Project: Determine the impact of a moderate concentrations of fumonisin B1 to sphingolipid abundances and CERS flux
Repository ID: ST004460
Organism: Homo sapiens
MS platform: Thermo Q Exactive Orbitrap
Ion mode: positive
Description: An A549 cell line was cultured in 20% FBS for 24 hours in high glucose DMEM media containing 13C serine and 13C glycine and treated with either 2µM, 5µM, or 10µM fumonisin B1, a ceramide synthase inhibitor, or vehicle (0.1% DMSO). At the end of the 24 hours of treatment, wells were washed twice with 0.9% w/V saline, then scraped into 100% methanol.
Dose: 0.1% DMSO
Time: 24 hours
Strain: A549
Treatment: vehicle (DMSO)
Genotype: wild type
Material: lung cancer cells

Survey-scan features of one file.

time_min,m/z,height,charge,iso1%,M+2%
11.09,751.568,2.7e5,-,-,-
11.09,1581.089,2.6e5,1,109,-
11.09,1480.889,2.1e5,-,-,-
11.09,748.544,2.0e5,-,-,-
11.09,759.338,1.7e6,1,41,-
11.09,892.591,9.1e5,1,60,-
11.09,868.591,6.9e5,1,57,-
11.09,1667.115,3.9e5,-,-,-
11.09,738.543,3.8e5,-,-,-
11.09,810.526,3.8e5,1,55,-
11.09,844.584,2.7e5,-,-,-
11.09,778.596,2.6e5,-,-,-
11.09,1643.110,2.3e5,-,-,-
11.09,548.476,1.6e5,-,-,-
11.10,742.538,1.4e6,-,-,-
11.10,1671.144,5.6e5,1,107,44
11.10,875.565,5.4e5,1,71,-
11.10,1669.133,4.5e5,-,-,-
11.10,851.565,4.2e5,-,-,-
11.10,1596.119,4.1e5,1,102,-
11.10,728.296,3.8e5,-,-,-
11.10,686.509,3.6e5,-,-,-
11.10,1647.143,3.1e5,-,-,-
11.10,736.585,2.9e5,-,-,-
11.10,890.611,2.6e5,-,-,-
11.10,897.546,2.6e5,-,-,-
11.11,913.581,2.0e6,1,56,16
11.11,715.575,1.6e6,1,46,17
11.11,688.491,1.0e6,-,-,-
11.11,712.491,8.4e5,1,47,-
11.11,826.536,6.1e5,-,-,-
11.11,879.581,5.0e5,-,-,-
11.11,620.465,4.1e5,-,-,-
11.11,830.553,2.7e5,-,-,-
11.12,935.562,1.1e6,1,57,19
11.12,826.559,7.8e5,1,54,-
11.12,898.776,5.4e5,-,-,-
11.12,741.347,3.9e5,-,-,-
11.12,760.265,2.9e5,-,-,-
11.12,796.550,2.5e5,-,-,-
